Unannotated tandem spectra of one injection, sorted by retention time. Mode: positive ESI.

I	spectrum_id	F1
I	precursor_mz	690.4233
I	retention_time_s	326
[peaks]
690.422=999;
311.295=108;
688.441=52;
688.765=45;
687.459=44;
312.302=33;
177.111=29;
166.086=29;
89.055=28;
687.428=27;
377.218=22;
421.251=20;
387.271=19;
133.083=18;
353.899=16;
675.100=15;
144.078=15;
683.957=15;
661.412=14

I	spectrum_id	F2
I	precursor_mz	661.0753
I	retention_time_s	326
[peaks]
661.071=999;
311.295=157;
659.422=72;
659.085=60;
133.083=36;
312.297=33;
166.090=19;
188.103=14;
653.414=14;
232.132=11;
658.430=11;
254.143=9;
659.500=9;
654.409=9;
144.074=9;
124.078=9;
131.065=9;
243.155=8;
646.386=8;
653.748=8;
654.079=8;
657.439=8;
146.091=8;
210.118=7;
656.094=7

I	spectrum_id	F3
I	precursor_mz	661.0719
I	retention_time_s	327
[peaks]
661.073=999;
311.294=158;
659.428=72;
659.085=70;
166.088=42;
133.082=40;
188.104=32;
177.114=31;
312.298=26;
210.113=21;
144.076=21;
89.056=18;
254.147=18;
657.455=17;
267.270=15;
243.152=14;
657.389=13;
323.843=12;
343.247=12;
221.136=12;
419.223=12;
658.419=12;
421.230=12

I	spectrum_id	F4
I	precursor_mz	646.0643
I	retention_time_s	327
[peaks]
646.061=999;
311.295=197;
133.083=49;
644.412=44;
312.299=39;
177.109=37;
643.432=33;
166.090=30;
89.055=22;
221.137=21;
254.141=21;
644.458=19;
232.132=18;
276.161=17;
265.172=17;
144.075=17;
639.411=11;
298.166=11;
625.754=10

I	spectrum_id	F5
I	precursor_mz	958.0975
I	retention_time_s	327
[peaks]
958.097=999;
955.114=102;
955.617=97;
311.294=90;
956.123=69;
312.304=22;
509.347=15;
953.662=10;
177.120=10;
166.093=10;
133.079=8;
188.108=8;
505.352=7;
499.370=7;
527.353=7;
955.261=7;
445.354=6;
443.314=6;
221.139=6;
510.347=6;
365.270=6;
954.568=6;
956.469=6

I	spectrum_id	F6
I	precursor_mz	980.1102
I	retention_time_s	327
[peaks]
980.111=999;
977.136=107;
311.297=105;
977.639=81;
975.683=41;
978.129=41;
312.297=31;
535.341=28;
978.575=27;
975.604=24;
976.683=22;
975.564=21;
946.605=20;
89.053=17;
465.313=15;
976.616=15;
535.402=15;
507.375=14;
523.349=14;
957.591=13;
936.588=13;
495.368=13;
947.079=12;
537.349=12;
343.245=11;
914.076=11;
948.110=11;
559.279=11;
947.434=11;
582.961=10;
449.323=10;
510.368=10;
521.377=10;
549.362=10;
913.577=10;
507.265=9

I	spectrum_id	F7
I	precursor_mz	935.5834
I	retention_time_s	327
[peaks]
935.583=999;
933.604=125;
933.106=115;
311.295=81;
931.643=20;
312.298=19;
931.592=11;
932.621=11;
931.557=11;
177.110=10;
932.556=10;
133.084=9;
932.669=9;
423.313=7;
925.100=6;
509.343=6;
89.056=6;
465.321=6;
144.073=5;
232.133=5;
443.371=5

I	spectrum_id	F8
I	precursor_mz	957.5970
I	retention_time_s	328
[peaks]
957.596=999;
955.614=140;
311.294=128;
955.124=112;
497.322=37;
177.113=30;
953.622=22;
953.663=22;
501.343=21;
133.081=19;
312.303=19;
495.339=18;
924.588=18;
499.328=18;
909.305=16;
510.596=14;
914.560=14;
913.558=13;
718.435=13;
935.583=13;
343.258=13;
451.374=13;
683.429=13;
776.437=13;
954.668=13;
437.354=12;
535.316=12;
946.604=12;
207.165=12;
459.444=12;
931.620=12;
134.086=11;
253.133=11;
876.156=11;
882.925=11;
954.613=11

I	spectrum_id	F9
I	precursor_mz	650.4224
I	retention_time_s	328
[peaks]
650.421=999;
647.471=782;
648.471=346;
647.066=75;
646.738=53;
647.941=53;
337.106=51;
89.056=39

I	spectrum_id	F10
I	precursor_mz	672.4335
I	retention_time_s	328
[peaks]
672.434=999;
670.524=181;
669.522=168;
669.956=86;
507.410=66;
669.474=40;
145.098=39;
133.086=38;
508.432=38;
669.419=37;
89.055=37;
177.110=37;
211.091=32;
311.297=29;
131.072=24;
313.281=24;
217.106=22;
263.218=22;
343.319=22;
669.645=22;
669.586=21;
197.011=20;
670.719=20;
670.894=20;
144.071=19;
539.327=19;
159.100=19;
294.208=19;
628.386=18;
561.477=17;
565.351=16;
365.166=16

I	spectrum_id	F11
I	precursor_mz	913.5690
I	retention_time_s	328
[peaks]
913.569=999;
911.592=113;
911.094=90;
311.296=43;
312.300=17;
909.609=14;
559.289=11;
881.572=9;
902.582=9;
221.141=8;
443.373=8;
177.112=8;
910.668=8;
911.283=7;
771.434=7;
903.088=7;
910.577=6;
166.087=5;
596.402=5;
678.358=5;
787.345=5

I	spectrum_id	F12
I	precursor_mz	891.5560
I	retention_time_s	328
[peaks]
891.558=999;
311.296=112;
889.576=93;
889.076=64;
887.643=24;
888.508=23;
312.299=23;
133.083=22;
888.535=22;
887.510=20;
888.658=17;
210.121=12;
888.592=11;
443.368=11;
858.613=10;
177.111=8;
889.141=8;
889.869=8;
166.084=8;
735.398=8;
221.110=7;
461.339=7;
888.092=6;
190.136=6;
265.161=6;
749.434=6;
887.432=6;
337.108=6;
505.356=6;
291.141=6;
309.277=6;
886.478=6;
421.279=6;
430.096=6;
877.120=6

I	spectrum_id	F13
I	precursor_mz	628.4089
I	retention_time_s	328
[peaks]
628.408=999;
311.295=42;
626.436=35;
625.931=31;
89.055=23;
133.087=22;
626.337=21;
117.088=19;
166.084=15;
625.488=15;
177.113=14;
617.425=13;
617.935=13;
333.195=13;
312.294=12;
471.297=12;
232.127=11;
300.227=11;
618.990=11;
626.826=10;
624.050=10;
625.391=10;
124.078=9;
367.276=9;
601.787=9;
199.122=8;
625.445=8;
142.166=8

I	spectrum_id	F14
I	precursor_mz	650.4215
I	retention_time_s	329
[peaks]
647.471=999;
650.422=734;
648.473=519;
337.103=194;
647.949=53

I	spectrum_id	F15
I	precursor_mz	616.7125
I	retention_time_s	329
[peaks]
616.711=999;
311.293=200;
477.991=109;
540.007=93;
613.427=93;
427.363=75;
558.012=62;
614.385=58;
614.419=52;
615.058=47;
133.084=46;
317.168=41;
505.283=37;
232.129=36;
592.289=34;
298.171=32;
413.971=32;
247.929=31;
144.075=30;
291.936=30;
188.102=29;
312.294=29;
371.970=29;
210.109=28;
353.961=27;
322.244=27;
331.953=27;
309.955=25;
166.089=24;
285.949=24;
339.169=24;
393.973=24;
425.352=23

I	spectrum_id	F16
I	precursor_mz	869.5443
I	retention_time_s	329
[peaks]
869.543=999;
867.563=120;
867.061=95;
311.296=90;
312.298=28;
265.173=18;
133.084=16;
865.546=10;
210.114=9;
865.604=9;
411.321=9;
429.337=8;
421.292=8;
177.105=8;
866.578=8;
169.086=7;
846.999=7;
439.317=7;
221.135=7;
517.335=7;
515.327=6;
412.364=6;
356.322=6;
867.357=6;
407.284=6;
441.329=6;
472.953=6;
867.687=5;
430.388=5;
469.325=5;
471.352=5;
267.275=5;
551.280=5

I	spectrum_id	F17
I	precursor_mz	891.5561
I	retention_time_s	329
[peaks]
891.558=999;
889.576=128;
311.295=98;
889.080=58;
887.661=48;
888.581=43;
888.628=42;
312.300=40;
887.503=36;
888.515=34;
421.287=29;
491.304=21;
166.086=18;
133.078=17;
887.547=17;
461.317=15;
463.278=14;
883.842=14;
479.271=14;
889.691=14;
537.384=13;
890.027=13;
248.010=12;
314.302=12;
459.336=12;
593.335=12;
881.087=12;
858.552=12;
144.076=11;
887.756=11;
859.997=11;
228.129=10;
350.206=10;
492.309=10;
726.632=10;
439.420=10

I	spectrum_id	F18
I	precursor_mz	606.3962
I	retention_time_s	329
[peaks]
606.394=999;
603.446=555;
604.447=219;
603.033=44;
603.910=37;
604.322=36;
602.700=35;
603.313=31

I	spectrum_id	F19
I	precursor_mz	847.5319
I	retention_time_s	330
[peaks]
847.531=999;
845.051=134;
311.295=103;
845.547=100;
843.608=37;
312.298=34;
844.495=28;
451.319=28;
843.491=24;
844.633=23;
449.325=16;
449.226=16;
89.054=13;
133.079=12;
836.541=11;
447.314=11;
806.490=10;
845.645=10;
177.109=10;
509.341=10;
421.281=9;
680.237=9;
377.309=9;
844.440=9;
443.371=9;
452.314=9;
355.318=8;
837.040=8;
318.114=8;
379.145=8;
415.250=8;
337.111=8;
589.341=8;
238.160=7

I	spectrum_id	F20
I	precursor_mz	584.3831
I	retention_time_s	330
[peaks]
584.381=999;
501.375=72;
581.400=53;
582.404=43;
581.901=30;
177.108=23;
573.896=23;
502.380=20;
133.083=20;
581.461=17;
89.057=14;
558.017=14;
236.144=13;
573.387=13;
149.092=13;
568.462=12;
210.120=12;
195.064=12;
411.355=11;
485.380=11;
155.093=10;
311.284=10;
435.335=10;
100.075=10;
166.093=10;
199.133=10;
217.104=10;
582.303=10;
200.159=9;
427.349=9;
549.416=9;
581.988=9

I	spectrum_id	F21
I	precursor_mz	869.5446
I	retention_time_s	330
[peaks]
869.542=999;
311.293=154;
867.572=126;
867.062=94;
453.336=75;
471.352=58;
865.599=45;
421.301=41;
475.346=40;
867.737=38;
311.148=31;
415.236=30;
551.322=30;
563.391=30;
868.019=29;
407.327=28;
866.568=26;
867.121=26;
227.192=25;
395.316=25;
429.281=25;
270.125=24;
572.388=24;
866.475=24;
867.686=24;
277.107=23;
373.311=23;
225.144=23;
353.193=23;
496.794=23;
454.334=22;
472.346=22;
473.367=22;
329.196=21;
341.176=21;
826.006=21

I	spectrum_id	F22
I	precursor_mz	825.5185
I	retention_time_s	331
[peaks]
825.518=999;
823.542=120;
311.297=99;
823.037=77;
312.297=42;
822.541=31;
424.325=29;
177.108=28;
821.534=20;
821.589=19;
393.297=18;
423.313=18;
276.165=16;
291.198=16;
822.608=15;
166.098=15;
565.350=14;
422.294=14;
477.339=14;
401.261=13;
465.382=13;
709.476=13;
815.532=13;
143.102=13;
451.329=12;
580.303=12;
821.479=12;
443.383=11;
540.433=11;
815.026=11;
822.916=11;
133.069=11;
395.224=11;
461.169=11;
499.390=11;
289.150=11

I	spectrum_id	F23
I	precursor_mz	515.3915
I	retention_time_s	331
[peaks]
515.393=999;
513.363=84;
243.122=36;
477.336=35;
495.348=32;
512.365=30;
313.279=24;
513.291=24;
513.417=23;
243.141=21;
481.352=21;
483.364=21;
127.040=19;
155.101=19;
253.061=19;
251.166=17;
188.099=16;
325.275=16;
207.054=15;
97.059=15;
245.148=15;
475.298=15;
478.331=15;
164.103=14;
188.151=14;
385.148=14;
379.336=13;
395.335=13;
453.377=13;
496.352=13;
146.093=13;
149.089=13;
454.370=13;
166.076=12;
499.389=12;
513.247=12

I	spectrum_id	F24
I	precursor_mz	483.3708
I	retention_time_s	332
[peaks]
483.367=999;
481.351=677;
125.091=111;
189.115=108;
227.126=91;
171.102=63;
467.354=43;
126.094=37;
328.154=36;
239.238=32;
125.129=28

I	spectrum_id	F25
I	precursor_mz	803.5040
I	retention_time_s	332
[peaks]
803.507=999;
311.297=155;
801.531=148;
800.599=143;
801.043=108;
799.454=73;
800.467=65;
800.507=50;
801.613=47;
184.073=45;
233.127=40;
289.152=36;
801.443=35;
799.538=34;
759.982=32;
266.221=31;
287.151=31;
799.586=31;
101.048=30;
463.284=30;
535.320=30;
800.149=30;
277.691=29;
523.362=29;
744.046=29;
307.169=28;
768.523=28;
392.234=27;
392.457=27;
404.325=27;
489.248=27;
457.937=26;
243.123=25;
373.236=25;
377.198=25;
451.311=25

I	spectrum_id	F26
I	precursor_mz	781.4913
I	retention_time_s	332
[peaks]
781.493=999;
311.294=110;
779.021=81;
779.519=70;
777.476=47;
777.519=42;
337.106=40;
778.519=31;
263.167=25;
177.114=24;
133.083=23;
191.068=22;
701.394=21;
171.138=20;
537.111=20;
312.292=18;
695.420=17;
779.815=17;
536.995=16;
581.250=16;
99.077=15;
83.043=14;
303.239=14;
320.681=14;
383.319=14;
396.206=14;
483.387=14;
537.338=14;
189.109=14;
191.106=14;
487.361=14;
589.331=14;
763.640=14;
161.128=13;
771.992=13;
89.055=13

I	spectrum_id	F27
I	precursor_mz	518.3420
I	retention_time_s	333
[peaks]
518.344=999;
516.348=58;
515.380=45;
516.398=37;
133.084=31;
309.274=30;
246.135=25;
263.162=24;
498.389=23;
475.328=22;
149.098=22;
139.104=21;
365.182=20;
166.094=20;
177.112=20;
254.145=19;
321.248=19;
344.251=18;
123.079=17;
235.092=17;
514.916=17;
171.064=17;
299.904=17;
231.138=16;
293.280=16;
478.348=16;
329.240=15;
406.250=15;
500.191=15;
513.353=15;
516.506=15;
239.237=14

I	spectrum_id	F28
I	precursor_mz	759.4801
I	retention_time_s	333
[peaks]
759.480=999;
756.565=114;
311.298=101;
757.502=82;
757.002=66;
312.302=47;
755.558=44;
756.453=37;
757.418=27;
337.102=25;
133.081=22;
407.281=21;
124.077=20;
229.114=19;
455.244=19;
751.235=19;
724.604=18;
757.306=18;
134.089=18;
199.127=18;
419.276=18;
464.284=18;
127.036=17;
279.191=17;
237.137=17;
748.978=17;
343.244=16;
379.313=16;
497.362=16;
269.099=16;
303.233=16;
400.296=16;
274.230=15;
404.231=15;
449.379=15;
460.243=15

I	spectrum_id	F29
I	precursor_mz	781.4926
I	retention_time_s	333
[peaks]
781.495=999;
779.510=168;
778.559=117;
778.480=88;
211.095=83;
163.112=72;
777.504=72;
779.018=70;
779.572=69;
777.581=59;
287.176=58;
778.146=56;
437.320=53;
112.996=51;
195.177=51;
425.294=50;
254.135=46;
264.191=45;
321.170=45;
450.337=45;
301.308=43;
375.186=43;
436.310=43;
523.412=43;
95.072=42;
281.152=42;
368.143=42;
521.378=42;
551.383=42;
175.104=40;
195.101=40;
306.979=40;
574.335=40;
754.970=40;
313.244=38;
433.097=38

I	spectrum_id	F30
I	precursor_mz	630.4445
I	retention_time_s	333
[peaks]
627.438=999;
186.121=942;
117.086=801;
175.132=801;
215.143=716;
242.074=495;
244.168=443;
157.099=396;
628.408=335;
273.180=273;
447.291=259;
443.350=254;
115.071=250;
389.250=245;
425.362=236;
439.356=236;
628.358=236;
233.163=226;
546.350=226;
611.415=217;
313.217=203;
621.419=203;
189.106=198;
335.229=198;
426.385=193;
244.194=189;
423.369=189;
500.252=189;
572.365=184;
211.139=179;
329.200=179;
505.333=179;
245.270=174;
609.438=174;
408.364=170;
449.336=165

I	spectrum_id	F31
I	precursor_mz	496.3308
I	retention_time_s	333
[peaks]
496.330=999;
494.356=110;
493.348=77;
95.046=56;
277.211=56;
373.138=56;
97.098=52;
254.214=46;
99.076=38;
457.330=38;
298.081=36;
494.291=36;
295.231=35;
494.315=35;
435.985=34;
159.080=33;
211.098=33;
318.247=32;
243.101=31;
441.214=31;
493.386=31;
123.112=30;
165.091=30;
97.062=29;
155.066=29;
177.100=29;
181.079=29;
381.275=29;
418.372=29;
449.060=29;
99.040=28;
221.104=28;
239.253=28;
458.365=28;
141.130=27;
172.106=27

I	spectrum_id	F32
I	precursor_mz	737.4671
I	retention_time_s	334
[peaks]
737.468=999;
735.389=178;
735.494=162;
734.493=125;
311.297=98;
734.983=60;
733.485=50;
365.135=48;
713.408=45;
364.254=42;
243.211=40;
395.332=40;
672.920=39;
195.101=37;
357.203=37;
734.548=37;
463.237=35;
337.103=32;
434.042=32;
190.106=31;
254.145=31;
272.188=31;
496.368=31;
507.412=31;
699.554=31;
734.807=31;
261.103=30;
651.416=30;
87.045=29;
232.184=29;
247.149=29;
661.538=29;
709.552=29;
147.075=28;
480.231=28;
494.269=28

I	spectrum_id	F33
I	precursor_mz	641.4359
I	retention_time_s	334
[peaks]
641.436=999;
639.414=87;
639.450=78;
117.089=66;
638.350=65;
337.110=60;
638.435=60;
325.196=48;
638.972=38;
255.137=37;
454.322=36;
498.359=31;
639.351=31;
177.101=31;
211.092=31;
215.097=30;
303.279=29;
205.134=28;
283.263=28;
209.115=27;
638.603=27;
95.085=26;
365.338=26;
223.159=25;
263.200=25;
124.044=24;
454.395=24;
83.080=24;
215.141=24;
103.073=23;
173.133=23;
197.075=23;
279.152=23;
316.167=23;
392.314=23;
621.906=23

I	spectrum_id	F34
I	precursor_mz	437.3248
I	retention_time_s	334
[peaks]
437.327=999;
435.333=172;
423.325=121;
421.357=90;
312.282=87;
151.109=85;
265.256=82;
161.125=75;
81.065=73;
171.112=73;
245.231=73;
379.341=73;
390.363=73;
137.131=68;
175.147=68;
322.136=68;
207.059=65;
311.271=63;
163.108=61;
283.262=61;
189.154=58;
401.183=58;
235.188=56;
273.251=56;
367.335=56;
419.388=56;
188.117=53;
223.139=53;
238.020=53;
242.171=53;
401.341=53;
435.277=53;
95.082=51;
196.991=51;
247.205=51;
269.227=51

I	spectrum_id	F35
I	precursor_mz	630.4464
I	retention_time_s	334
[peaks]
425.343=999;
117.087=950;
186.122=595;
627.427=502;
81.029=464;
157.096=426;
389.255=415;
273.188=377;
621.408=306;
331.213=295;
381.350=289;
628.433=289;
447.309=279;
511.383=273;
355.066=268;
319.300=262;
379.346=262;
225.165=257;
175.130=251;
561.367=251;
291.226=235;
244.169=229;
371.233=229;
157.118=224;
545.379=224;
382.361=218;
426.341=218;
171.101=213;
503.318=207;
333.197=202;
373.080=202;
505.332=202;
183.122=191;
189.116=191;
322.179=191;
443.397=191

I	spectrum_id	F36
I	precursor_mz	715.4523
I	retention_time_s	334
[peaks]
715.457=999;
713.485=228;
713.461=220;
311.290=171;
712.544=140;
713.567=110;
455.344=99;
633.464=87;
711.616=82;
712.444=79;
711.542=77;
101.088=71;
81.029=69;
694.764=61;
260.233=57;
305.067=57;
365.137=57;
692.943=56;
712.598=56;
682.460=54;
312.302=53;
678.517=53;
377.267=51;
235.164=49;
267.178=46;
508.363=46;
315.143=44;
144.071=43;
492.371=43;
699.404=43;
699.499=43;
117.061=41;
127.107=41;
254.141=41;
337.122=41;
496.364=41

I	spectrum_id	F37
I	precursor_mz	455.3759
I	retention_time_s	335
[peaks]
455.370=999;
453.341=748;
435.326=720;
453.305=315;
452.805=220;
436.328=212;
150.052=148;
453.258=145;
173.090=142;
437.330=137;
141.158=120;
239.234=117;
413.341=114;
269.220=112;
439.324=112;
203.185=109;
435.278=109;
191.175=106;
453.804=106;
231.211=103;
439.359=103;
372.271=98;
380.074=98;
229.193=95;
301.210=95;
423.325=95;
179.108=92;
197.084=92;
109.096=89;
395.300=87;
435.395=87;
101.049=84;
149.092=84;
353.330=84;
133.097=81;
165.088=81

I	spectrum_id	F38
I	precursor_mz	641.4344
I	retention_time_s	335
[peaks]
641.435=999;
639.458=114;
325.199=74;
638.504=53;
277.101=47;
283.265=44;
407.299=44;
369.236=43;
638.602=43;
135.112=39;
638.946=39;
157.101=38;
186.121=38;
101.094=36;
639.370=36;
371.243=35;
638.356=35;
137.091=33;
232.160=33;
453.348=33;
638.561=33;
437.400=31;
639.876=31;
268.192=30;
166.129=29;
193.119=29;
523.339=29;
144.078=28;
123.049=27;
215.145=27;
229.004=27;
302.712=27;
347.168=27;
233.156=26;
291.234=26;
419.331=26

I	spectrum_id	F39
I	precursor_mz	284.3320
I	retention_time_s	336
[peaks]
284.332=999;
133.084=34;
95.015=16;
211.091=16;
85.061=14;
208.180=14;
187.149=13;
176.005=12;
193.026=12;
255.108=12;
261.241=12;
155.103=10;
263.888=10

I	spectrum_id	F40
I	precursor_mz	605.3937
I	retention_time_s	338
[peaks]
605.396=999;
603.382=354;
603.418=339;
602.444=182;
409.352=108;
602.374=106;
335.224=98;
365.136=97;
411.361=87;
311.293=79;
367.172=74;
421.395=72;
441.180=70;
312.297=66;
326.169=64;
586.483=64;
587.388=64;
167.073=62;
415.375=61;
459.357=61;
151.072=59;
227.136=57;
199.112=55;
175.124=53;
195.146=53;
252.204=53;
265.149=53;
299.199=53;
337.111=53;
123.039=51;
197.078=51;
87.027=49;
145.083=49;
316.991=49;
483.366=49;
382.330=47

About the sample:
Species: Homo sapiens
MS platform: maXis
Study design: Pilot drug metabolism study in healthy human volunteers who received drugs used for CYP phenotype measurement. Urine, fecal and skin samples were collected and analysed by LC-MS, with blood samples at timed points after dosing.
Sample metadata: material: skin; clinical group: healthy
Study: DrugMetabolism
